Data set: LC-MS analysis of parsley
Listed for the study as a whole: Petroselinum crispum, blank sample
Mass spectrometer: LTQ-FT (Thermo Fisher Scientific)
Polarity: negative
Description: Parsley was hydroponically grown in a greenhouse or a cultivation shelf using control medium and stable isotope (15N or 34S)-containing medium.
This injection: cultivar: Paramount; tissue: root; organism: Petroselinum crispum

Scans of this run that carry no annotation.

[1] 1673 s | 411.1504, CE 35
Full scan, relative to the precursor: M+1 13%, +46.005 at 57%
Minor [up to 10%]: 207.0412. Major [over 30%]: 369.2080 351.1682.

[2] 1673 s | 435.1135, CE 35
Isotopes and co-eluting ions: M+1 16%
Minor [up to 10%]: 389.2492 370.8544 351.4108 347.3419 319.0690 307.9346 306.1610 273.1472 253.1164 243.0712 230.7843 225.0031 201.0323 163.0532 152.0651 142.9687. Moderate [10 to 30%]: 416.1869 412.6700 391.2184 373.1714 349.0407 337.0433 316.9629 175.0075 157.1525. Major [over 30%]: 417.1422 375.3426 259.1467 161.0491.

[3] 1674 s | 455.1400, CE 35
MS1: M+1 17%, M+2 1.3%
Minor [up to 10%]: 425.3187 418.3335 394.1410 367.9981 367.3169 366.4075 364.8782 363.9661 341.3528 323.3757 310.8627 295.9380 294.2646 284.8705 279.1029 277.2224 273.0577 271.1373 211.8636 194.0577 186.0326 176.1426 175.0143 142.8260. Moderate [10 to 30%]: 439.4431 420.2046 411.2632 410.3098 395.2526 369.0811 340.2165 339.3353 315.3054 310.1987. Major [over 30%]: 438.3927 412.1698.

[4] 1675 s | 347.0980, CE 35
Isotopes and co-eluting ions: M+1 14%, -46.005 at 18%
Major [over 30%]: 301.0907.

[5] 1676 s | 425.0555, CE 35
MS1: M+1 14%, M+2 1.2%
Minor [up to 10%]: 344.1862 343.1449 245.9673 218.0440 181.0670. Moderate [10 to 30%]: 264.1208 244.8909 217.0164 202.0872. Major [over 30%]: 263.0310 201.0231.

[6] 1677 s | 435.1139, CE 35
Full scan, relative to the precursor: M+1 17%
Minor [up to 10%]: 415.4752 399.3098 390.1314 369.1190 363.3777 349.1619 347.9854 347.0853 340.0145 329.1712 285.0772 252.9135 175.0655 167.1418 157.0813 141.0399 129.0118. Moderate [10 to 30%]: 392.8161 391.3255 373.1669 359.1906 356.1638 354.9460 351.0669 306.3271 275.3022 259.1640. Major [over 30%]: 417.1802 388.9981 375.2852 316.8619 161.0605.

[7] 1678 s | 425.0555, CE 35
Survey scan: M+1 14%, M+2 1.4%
Minor [up to 10%]: 343.1855 202.0970 181.1440. Moderate [10 to 30%]: 264.0168 244.9360 216.9976. Major [over 30%]: 262.9906 201.0233.

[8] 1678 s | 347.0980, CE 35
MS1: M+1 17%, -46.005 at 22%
Minor [up to 10%]: 303.1346. Major [over 30%]: 301.1863.

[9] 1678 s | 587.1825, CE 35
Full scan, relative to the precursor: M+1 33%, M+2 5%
Minor [up to 10%]: 501.2182 483.3047. Major [over 30%]: 543.2181.

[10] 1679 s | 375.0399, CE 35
Minor [up to 10%]: 357.0533. Major [over 30%]: 331.1062 289.0757.

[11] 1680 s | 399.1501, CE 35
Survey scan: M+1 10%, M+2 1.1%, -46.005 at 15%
Major [over 30%]: 353.2132.

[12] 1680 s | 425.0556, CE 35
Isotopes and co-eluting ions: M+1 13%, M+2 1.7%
Minor [up to 10%]: 343.1456 245.9863 218.0947 181.0241. Moderate [10 to 30%]: 264.1241 244.9335 216.9820 202.0942. Major [over 30%]: 263.0264 201.0341.

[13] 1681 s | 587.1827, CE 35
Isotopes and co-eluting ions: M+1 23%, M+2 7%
Minor [up to 10%]: 501.2277 483.2352. Major [over 30%]: 543.1982.

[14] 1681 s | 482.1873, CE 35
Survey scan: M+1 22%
Minor [up to 10%]: 437.0300 435.1476 420.1028 416.2410 410.1277 408.0351 400.1509 386.2600 384.2313 358.2044 356.1665 340.3684 324.2132 323.3326 322.1905 306.2570 281.2434 274.9759 262.8787 257.8284 197.1917 195.9379. Moderate [10 to 30%]: 445.9785 437.9430 428.0815 412.2551 395.4150 366.1204 363.3400 350.2737. Major [over 30%]: 464.2549 394.1630 353.2349.

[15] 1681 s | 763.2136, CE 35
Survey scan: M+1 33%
Minor [up to 10%]: 677.3335. Major [over 30%]: 719.3249.

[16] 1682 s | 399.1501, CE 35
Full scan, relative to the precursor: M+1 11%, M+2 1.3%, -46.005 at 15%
Major [over 30%]: 353.1964.

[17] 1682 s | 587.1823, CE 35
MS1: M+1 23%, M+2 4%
Minor [up to 10%]: 501.3447 483.1827. Major [over 30%]: 543.2095.

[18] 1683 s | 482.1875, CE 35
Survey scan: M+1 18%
Minor [up to 10%]: 465.0094 463.3401 427.9681 426.1983 420.0960 408.2416 395.4221 376.2335 368.2494 362.9913 362.2275 340.0934 311.1371 308.2845 306.1186 285.0769 272.3077 253.1005 237.2175 196.0860. Moderate [10 to 30%]: 446.1156 438.2997 412.2390 366.3126 350.1959 322.0692. Major [over 30%]: 464.2043 394.1693 353.3148.

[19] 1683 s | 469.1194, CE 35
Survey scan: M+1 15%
Minor [up to 10%]: 451.2561 423.2402 386.9924 307.0469. Moderate [10 to 30%]: 341.2211. Major [over 30%]: 425.1619.

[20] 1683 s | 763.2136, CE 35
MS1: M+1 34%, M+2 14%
Minor [up to 10%]: 677.3117. Major [over 30%]: 719.3304.

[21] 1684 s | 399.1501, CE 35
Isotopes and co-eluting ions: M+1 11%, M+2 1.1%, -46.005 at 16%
Major [over 30%]: 353.2205.

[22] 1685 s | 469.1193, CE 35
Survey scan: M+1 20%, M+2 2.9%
Minor [up to 10%]: 423.2013 307.1672 247.0689. Moderate [10 to 30%]: 341.1691. Major [over 30%]: 425.2846.

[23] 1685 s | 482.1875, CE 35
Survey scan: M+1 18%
Minor [up to 10%]: 473.2674 434.3446 430.0120 428.2500 421.1093 418.9754 415.1971 414.4437 412.3193 410.3751 408.1405 403.1893 401.2325 399.2231 396.9322 395.0452 378.2152 366.1766 362.2864 356.1830 350.0670 325.0778 304.0326 281.0096 279.0914 262.0316 256.2220 196.2531. Moderate [10 to 30%]: 463.2527 446.1794 438.3041 384.1458 368.1575. Major [over 30%]: 464.2298 394.1606 353.1817.

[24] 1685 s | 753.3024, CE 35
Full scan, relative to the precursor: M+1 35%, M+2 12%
Minor [up to 10%]: 713.2577 671.4623 666.2993 665.6512 652.9943 621.3467 616.8992 565.1154 563.2291 539.0432 509.4482 446.9678 407.3428 404.9923 398.0671 395.4257 253.7989. Moderate [10 to 30%]: 735.1187 480.5507. Major [over 30%]: 733.4570.

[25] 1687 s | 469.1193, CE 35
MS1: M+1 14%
Minor [up to 10%]: 451.0066 423.2196. Major [over 30%]: 425.1895.

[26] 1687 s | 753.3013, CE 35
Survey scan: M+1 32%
Minor [up to 10%]: 709.1829 700.4217 690.4327 603.2288 589.2687 569.2932 527.5627 523.3099 509.5219 483.0515 475.2054 472.3682 463.2065 450.8408 450.1359 410.8580 376.1762 213.8831. Moderate [10 to 30%]: 671.3138 531.1021 480.6776 272.2704. Major [over 30%]: 734.8922 733.3532 673.1174.

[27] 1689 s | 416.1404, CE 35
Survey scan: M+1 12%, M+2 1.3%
Moderate [10 to 30%]: 373.3541 372.1547 338.1957 215.1223. Major [over 30%]: 350.1606 341.7010.

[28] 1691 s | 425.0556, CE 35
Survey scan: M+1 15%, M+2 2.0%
Minor [up to 10%]: 343.0857 181.1010. Moderate [10 to 30%]: 244.9587 217.0809. Major [over 30%]: 263.0197 200.9477.

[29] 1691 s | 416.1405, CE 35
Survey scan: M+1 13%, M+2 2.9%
Minor [up to 10%]: 408.9178 345.2513 307.2215 185.0999. Moderate [10 to 30%]: 397.3014 295.1942 284.0593 265.2287 262.3210 232.9217. Major [over 30%]: 398.3227 371.1173 272.1635 127.9602.

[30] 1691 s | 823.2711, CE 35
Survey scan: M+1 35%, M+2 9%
Minor [up to 10%]: 282.9619. Moderate [10 to 30%]: 805.5530 700.4197 658.4128 579.2856 573.4690 385.4580. Major [over 30%]: 792.7410 779.1176 737.1587 735.5383 630.9675 529.4437.

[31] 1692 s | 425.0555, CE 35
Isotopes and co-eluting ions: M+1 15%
Minor [up to 10%]: 381.0677 343.1985 181.0153. Moderate [10 to 30%]: 244.9616 216.9897. Major [over 30%]: 263.0335 201.0490.

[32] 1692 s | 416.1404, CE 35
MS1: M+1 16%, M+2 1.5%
Minor [up to 10%]: 399.4573 396.3321 389.2052 356.3215 349.8456 324.1126 260.9910 178.9318 149.1865 145.9402. Moderate [10 to 30%]: 379.8510 374.3785 372.8087 365.3130 348.2077 332.7200 306.0840 275.2711 260.1234 254.2270 234.8234 233.1348 203.0884 180.9544 162.9760 128.8420. Major [over 30%]: 398.2537 397.3228 383.3424 371.8964 277.1346 272.2312.

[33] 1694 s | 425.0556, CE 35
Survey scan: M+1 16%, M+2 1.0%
Minor [up to 10%]: 381.1218 181.0938. Moderate [10 to 30%]: 343.1921 244.9144 216.9972. Major [over 30%]: 263.0323 200.9645.

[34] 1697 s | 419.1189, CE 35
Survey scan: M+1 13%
Minor [up to 10%]: 376.3305 374.4614 371.3528 370.2957 358.8940 355.9531 355.0308 333.1180 332.3178 331.2643 329.0287 328.1527 283.1602 278.9764 246.2063 244.1537 243.0805 212.7962 209.2319 184.1306 181.1626 165.1439 154.8363. Moderate [10 to 30%]: 383.3551 361.1684 336.8636 289.2809 234.1202 210.9888 161.0466. Major [over 30%]: 401.2334 375.2443 373.1385 357.0974 301.1910 253.9052.

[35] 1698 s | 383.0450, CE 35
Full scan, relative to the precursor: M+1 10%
Minor [up to 10%]: 355.1204 340.1551 251.1396. Major [over 30%]: 243.0891.

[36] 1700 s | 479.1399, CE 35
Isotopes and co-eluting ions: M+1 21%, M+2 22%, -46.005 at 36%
Minor [up to 10%]: 461.4243 434.7903 421.1017 397.2546 393.3334 389.3855 361.1579 351.1256 347.2550 316.8693 315.2561 308.0671 248.9721. Moderate [10 to 30%]: 413.0037. Major [over 30%]: 433.2719.

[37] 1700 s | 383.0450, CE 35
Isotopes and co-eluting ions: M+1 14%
Minor [up to 10%]: 355.1613 340.2049 251.1550. Major [over 30%]: 242.9921.

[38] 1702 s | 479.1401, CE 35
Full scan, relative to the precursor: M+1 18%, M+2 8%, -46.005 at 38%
Minor [up to 10%]: 461.3745 435.2796 413.3248 397.2146 355.1443 350.3841 347.3175 317.0585 308.2910. Major [over 30%]: 433.2763.

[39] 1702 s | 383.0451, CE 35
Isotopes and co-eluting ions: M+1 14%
Minor [up to 10%]: 355.2024 340.0671 251.1445. Major [over 30%]: 242.9959.

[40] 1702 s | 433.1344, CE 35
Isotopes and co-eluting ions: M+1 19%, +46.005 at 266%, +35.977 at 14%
Moderate [10 to 30%]: 161.0213 138.9834. Major [over 30%]: 301.1890.
